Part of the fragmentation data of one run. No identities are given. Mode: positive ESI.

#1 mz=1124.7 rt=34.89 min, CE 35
peak_mz: [995.6, 1038.6, 1065.7, 1066.6, 1067.5, 1106.6]
y: [9, 6, 29, 100, 9, 29]

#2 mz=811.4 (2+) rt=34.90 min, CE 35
peak_mz: [666.1, 666.9, 679.7, 680.4, 681.5, 722.7, 723.6, 727.7, 736.3, 736.9, 737.8, 788.1, 789.0, 793.2, 793.9, 994.3, 995.4, 1065.4, 1066.4, 1164.5, 1165.4, 1166.4, 1221.5, 1222.5, 1223.5]
y: [28, 7, 38, 60, 5, 24, 5, 9, 59, 100, 5, 21, 6, 7, 8, 7, 5, 13, 10, 21, 20, 9, 12, 12, 4]

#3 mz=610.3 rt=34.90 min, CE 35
peak_mz: [195.1, 236.2, 365.2, 366.2, 368.2, 397.2, 398.2, 436.1, 448.1, 449.1, 577.2, 578.3]
y: [17, 9, 13, 5, 10, 93, 26, 12, 100, 23, 23, 9]

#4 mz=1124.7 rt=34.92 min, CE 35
peak_mz: [864.4, 995.5, 1038.5, 1065.7, 1066.6, 1067.6, 1105.7, 1106.6]
y: [4, 9, 7, 37, 100, 8, 6, 27]

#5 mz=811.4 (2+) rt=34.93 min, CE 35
peak_mz: [666.1, 667.0, 679.7, 680.3, 681.0, 722.3, 723.0, 727.7, 736.6, 737.6, 788.1, 789.0, 793.1, 994.4, 1065.4, 1066.5, 1164.4, 1165.5, 1166.4, 1221.4, 1222.4]
y: [20, 4, 31, 37, 12, 8, 12, 5, 100, 19, 15, 5, 9, 5, 9, 6, 16, 15, 5, 11, 7]

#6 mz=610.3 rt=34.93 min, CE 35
peak_mz: [195.1, 236.2, 365.2, 366.2, 368.2, 397.2, 398.3, 436.1, 448.2, 449.2, 577.2, 578.2]
y: [17, 8, 15, 5, 10, 100, 23, 13, 98, 21, 23, 9]

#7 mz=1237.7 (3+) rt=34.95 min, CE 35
peak_mz: [355.1, 409.0, 437.1, 457.4, 482.1, 539.5, 602.3, 691.4, 716.3, 733.8, 980.0, 1077.2, 1081.3, 1092.3, 1131.7, 1147.0, 1180.6, 1183.2, 1203.0, 1211.9, 1289.7, 1347.1, 1366.0, 1366.7, 1416.1, 1488.8, 1489.4, 1579.7, 1628.9, 1629.9, 1638.0, 1646.5, 1855.6, 1875.0]
y: [7, 4, 17, 5, 6, 5, 4, 7, 9, 5, 17, 7, 6, 36, 11, 4, 5, 19, 6, 26, 5, 5, 41, 92, 34, 20, 100, 14, 5, 8, 96, 4, 5, 5]

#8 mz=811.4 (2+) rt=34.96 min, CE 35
peak_mz: [666.1, 666.9, 679.7, 680.5, 722.4, 723.1, 727.7, 728.4, 736.3, 736.9, 788.0, 789.0, 793.5, 994.3, 1065.4, 1066.4, 1164.4, 1165.5, 1166.5, 1221.5, 1222.5, 1223.5]
y: [34, 6, 46, 74, 16, 13, 8, 5, 69, 100, 24, 6, 12, 6, 13, 8, 28, 22, 7, 16, 13, 4]

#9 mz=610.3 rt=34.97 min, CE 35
peak_mz: [174.2, 195.1, 236.2, 365.2, 366.3, 368.2, 397.2, 398.2, 436.2, 448.2, 449.3, 577.2, 578.3]
y: [4, 18, 8, 13, 5, 12, 98, 26, 13, 100, 24, 23, 8]

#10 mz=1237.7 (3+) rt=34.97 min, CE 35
peak_mz: [437.2, 544.7, 634.0, 881.0, 973.4, 980.2, 981.2, 1077.1, 1077.8, 1087.1, 1092.4, 1102.5, 1153.4, 1211.4, 1251.3, 1366.4, 1367.4, 1374.6, 1414.0, 1416.0, 1441.2, 1489.5, 1491.8, 1525.5, 1554.2, 1558.1, 1589.7, 1621.1, 1629.8, 1638.2, 1638.9, 1653.5]
y: [7, 10, 5, 5, 5, 4, 26, 30, 6, 11, 33, 4, 14, 6, 11, 97, 21, 5, 5, 54, 10, 100, 9, 5, 5, 9, 18, 6, 6, 84, 15, 7]

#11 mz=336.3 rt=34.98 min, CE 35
peak_mz: [277.2]
y: [100]

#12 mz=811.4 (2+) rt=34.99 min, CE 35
peak_mz: [666.1, 666.8, 679.8, 680.4, 722.6, 723.6, 727.8, 728.7, 736.2, 737.0, 737.9, 788.1, 788.9, 793.6, 794.5, 994.3, 995.4, 1065.3, 1066.3, 1164.4, 1165.4, 1166.5, 1221.4, 1222.5, 1223.5]
y: [33, 8, 41, 68, 25, 5, 9, 4, 54, 100, 8, 19, 8, 13, 4, 7, 5, 10, 8, 19, 23, 7, 9, 11, 5]

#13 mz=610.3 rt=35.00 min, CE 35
peak_mz: [195.1, 236.2, 365.2, 366.2, 368.2, 397.2, 398.3, 436.1, 448.1, 449.3, 577.3, 578.3]
y: [17, 10, 13, 5, 11, 100, 24, 12, 96, 23, 24, 8]

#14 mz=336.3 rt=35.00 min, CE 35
peak_mz: [277.2]
y: [100]

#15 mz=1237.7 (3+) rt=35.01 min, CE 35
peak_mz: [391.1, 636.0, 637.2, 671.5, 846.1, 962.4, 981.2, 1136.4, 1277.8, 1366.4, 1375.2, 1416.0, 1489.3, 1514.7, 1579.8, 1581.2, 1629.5, 1637.8, 1638.9, 1706.6, 1707.8, 1754.0, 1760.9, 1795.9]
y: [20, 6, 7, 16, 13, 23, 14, 5, 7, 100, 23, 21, 24, 41, 7, 6, 8, 68, 5, 7, 4, 18, 30, 14]

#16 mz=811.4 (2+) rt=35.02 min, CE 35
peak_mz: [665.8, 666.5, 680.1, 681.0, 722.7, 723.4, 727.8, 736.6, 737.4, 788.1, 792.9, 793.8, 1065.4, 1066.4, 1164.5, 1165.5, 1166.6, 1221.4, 1222.5]
y: [14, 15, 70, 10, 19, 4, 7, 100, 24, 14, 6, 5, 8, 7, 19, 15, 4, 9, 12]

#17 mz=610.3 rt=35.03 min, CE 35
peak_mz: [195.1, 236.2, 365.2, 366.3, 368.1, 397.2, 398.2, 436.1, 448.2, 449.3, 577.2, 578.3]
y: [18, 7, 14, 6, 10, 100, 22, 15, 94, 20, 21, 7]

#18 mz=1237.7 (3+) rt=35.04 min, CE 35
peak_mz: [437.2, 716.1, 881.2, 980.1, 1077.3, 1092.3, 1093.2, 1153.5, 1211.5, 1365.8, 1366.5, 1416.0, 1489.4, 1490.4, 1637.8, 1638.5]
y: [7, 7, 5, 7, 7, 21, 6, 4, 5, 12, 77, 23, 100, 5, 32, 22]

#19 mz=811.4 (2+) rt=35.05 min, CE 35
peak_mz: [666.1, 666.9, 679.8, 680.6, 722.7, 727.7, 736.6, 737.4, 788.2, 793.2, 794.1, 994.3, 1065.3, 1066.3, 1164.5, 1165.5, 1166.5, 1221.5, 1222.6]
y: [26, 5, 30, 50, 17, 6, 100, 29, 17, 8, 4, 4, 8, 7, 16, 16, 6, 10, 10]

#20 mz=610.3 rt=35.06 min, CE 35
peak_mz: [195.1, 236.2, 365.2, 366.3, 368.2, 397.2, 398.2, 436.0, 448.2, 449.2, 577.2, 578.3]
y: [16, 9, 13, 4, 12, 100, 22, 14, 94, 22, 23, 8]

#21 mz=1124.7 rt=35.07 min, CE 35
peak_mz: [864.6, 995.6, 1038.5, 1065.6, 1066.6, 1067.6, 1105.7, 1106.6]
y: [5, 10, 7, 46, 100, 11, 9, 29]

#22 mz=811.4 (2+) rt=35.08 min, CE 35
peak_mz: [665.8, 666.5, 680.0, 680.9, 722.6, 727.6, 736.6, 737.4, 788.0, 788.7, 793.1, 794.1, 994.3, 1065.3, 1066.5, 1164.4, 1165.5, 1166.4, 1221.4, 1222.4]
y: [13, 17, 70, 14, 16, 5, 100, 23, 13, 4, 5, 5, 5, 9, 6, 20, 14, 6, 8, 10]

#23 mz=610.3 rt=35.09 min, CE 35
peak_mz: [195.2, 236.2, 365.2, 366.2, 368.1, 397.2, 398.2, 436.1, 448.2, 449.3, 577.2, 578.2]
y: [19, 9, 14, 5, 10, 99, 25, 13, 100, 25, 23, 9]

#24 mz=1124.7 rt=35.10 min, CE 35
peak_mz: [994.5, 995.5, 1037.6, 1038.6, 1065.6, 1066.6, 1067.6, 1105.6, 1106.6]
y: [7, 7, 4, 6, 73, 100, 6, 17, 26]

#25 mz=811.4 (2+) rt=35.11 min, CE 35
peak_mz: [666.1, 667.0, 680.1, 681.0, 722.4, 723.1, 727.7, 728.5, 736.3, 737.0, 788.1, 788.9, 793.4, 994.5, 1065.4, 1066.4, 1164.4, 1165.5, 1166.5, 1221.5, 1222.5]
y: [29, 7, 87, 16, 12, 13, 6, 5, 54, 100, 18, 4, 8, 5, 10, 10, 25, 20, 7, 12, 11]

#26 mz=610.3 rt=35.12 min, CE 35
peak_mz: [174.2, 195.1, 236.2, 365.2, 366.2, 368.2, 397.2, 398.2, 436.2, 448.1, 449.2, 577.2, 578.3]
y: [4, 16, 9, 14, 6, 11, 100, 23, 12, 100, 22, 21, 9]

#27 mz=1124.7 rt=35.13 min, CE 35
peak_mz: [995.5, 1038.6, 1065.7, 1066.6, 1067.5, 1105.7, 1106.6]
y: [9, 7, 34, 100, 8, 8, 29]

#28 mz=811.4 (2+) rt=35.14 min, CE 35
peak_mz: [666.1, 666.8, 680.0, 681.0, 722.7, 723.4, 727.7, 736.6, 737.4, 788.1, 789.0, 793.7, 994.5, 1065.4, 1066.4, 1164.4, 1165.4, 1166.4, 1221.5, 1222.5]
y: [23, 5, 75, 12, 16, 7, 6, 100, 25, 17, 5, 7, 4, 11, 5, 22, 20, 5, 11, 9]

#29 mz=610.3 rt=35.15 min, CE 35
peak_mz: [195.1, 236.1, 365.3, 366.2, 368.1, 397.2, 398.2, 436.2, 448.1, 449.3, 577.2, 578.4]
y: [18, 9, 14, 4, 11, 95, 22, 11, 100, 21, 22, 7]

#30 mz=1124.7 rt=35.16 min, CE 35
peak_mz: [995.5, 1038.5, 1065.7, 1066.6, 1067.5, 1105.6, 1106.6]
y: [9, 7, 48, 100, 8, 9, 31]

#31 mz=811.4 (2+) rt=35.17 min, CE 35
peak_mz: [666.1, 667.0, 679.7, 680.4, 681.3, 722.7, 723.4, 727.7, 728.4, 736.3, 736.9, 737.9, 788.1, 789.0, 793.1, 793.8, 994.4, 1065.4, 1066.5, 1164.4, 1165.4, 1166.4, 1221.5, 1222.5, 1223.6]
y: [30, 6, 31, 67, 4, 23, 6, 6, 4, 43, 100, 4, 17, 8, 9, 5, 5, 9, 8, 21, 20, 8, 9, 13, 4]

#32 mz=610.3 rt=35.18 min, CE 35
peak_mz: [195.1, 236.1, 365.2, 366.2, 368.2, 397.2, 398.2, 436.1, 448.2, 449.2, 577.2, 578.3]
y: [17, 9, 15, 4, 12, 100, 24, 15, 99, 25, 23, 9]

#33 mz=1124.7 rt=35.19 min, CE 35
peak_mz: [995.5, 1038.6, 1065.6, 1066.5, 1067.5, 1106.5]
y: [9, 6, 16, 100, 10, 31]

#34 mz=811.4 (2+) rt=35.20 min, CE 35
peak_mz: [666.1, 680.0, 681.0, 722.3, 723.0, 727.6, 736.5, 737.4, 788.0, 789.1, 793.1, 793.9, 994.3, 1065.4, 1066.3, 1164.4, 1165.5, 1166.5, 1221.4, 1222.5]
y: [20, 61, 13, 7, 12, 6, 100, 15, 15, 5, 6, 4, 5, 9, 7, 20, 17, 4, 10, 8]

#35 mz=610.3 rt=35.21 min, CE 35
peak_mz: [195.1, 236.2, 365.3, 366.2, 368.2, 397.2, 398.2, 436.1, 448.2, 449.2, 577.2, 578.2]
y: [17, 9, 13, 5, 10, 100, 21, 13, 100, 24, 25, 9]

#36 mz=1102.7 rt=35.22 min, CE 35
peak_mz: [339.2, 485.4, 486.3, 487.2, 505.2, 607.2, 608.4, 647.3, 648.3, 665.2, 666.3, 874.3, 892.5, 893.5, 971.4, 989.5, 1044.3, 1074.5, 1083.4, 1084.5]
y: [8, 18, 17, 6, 5, 5, 13, 19, 26, 66, 100, 4, 11, 5, 4, 6, 31, 5, 6, 33]

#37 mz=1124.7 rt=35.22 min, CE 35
peak_mz: [994.4, 995.5, 1038.5, 1065.6, 1066.5, 1067.6, 1105.6, 1106.6]
y: [4, 9, 7, 54, 100, 7, 9, 28]

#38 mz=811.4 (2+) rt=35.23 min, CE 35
peak_mz: [308.2, 665.9, 666.5, 680.1, 681.0, 722.7, 727.6, 736.6, 737.4, 788.2, 788.9, 793.2, 794.0, 994.3, 1065.4, 1066.4, 1164.4, 1165.5, 1166.4, 1221.5, 1222.5, 1223.4]
y: [5, 13, 16, 71, 16, 22, 8, 100, 29, 17, 4, 10, 7, 4, 8, 6, 20, 22, 7, 9, 12, 4]

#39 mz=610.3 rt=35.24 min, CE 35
peak_mz: [195.2, 236.1, 365.3, 366.4, 368.1, 397.2, 398.3, 436.2, 448.2, 449.2, 577.2, 578.2]
y: [18, 9, 13, 5, 11, 95, 24, 13, 100, 21, 23, 8]

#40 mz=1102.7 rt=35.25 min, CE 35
peak_mz: [339.2, 485.2, 486.3, 487.3, 504.2, 514.4, 607.2, 608.2, 633.4, 647.3, 648.2, 665.2, 666.2, 860.3, 892.4, 893.3, 1043.2, 1044.4, 1083.3, 1084.5]
y: [6, 11, 21, 6, 4, 4, 9, 12, 6, 25, 17, 75, 100, 6, 12, 8, 4, 28, 5, 40]

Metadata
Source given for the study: Spinacia oleracea
Acquired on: LTQ-FT (Thermo Fisher Scientific)
Run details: organism: Spinacia oleracea; tissue: leaf; cultivar: Nihon
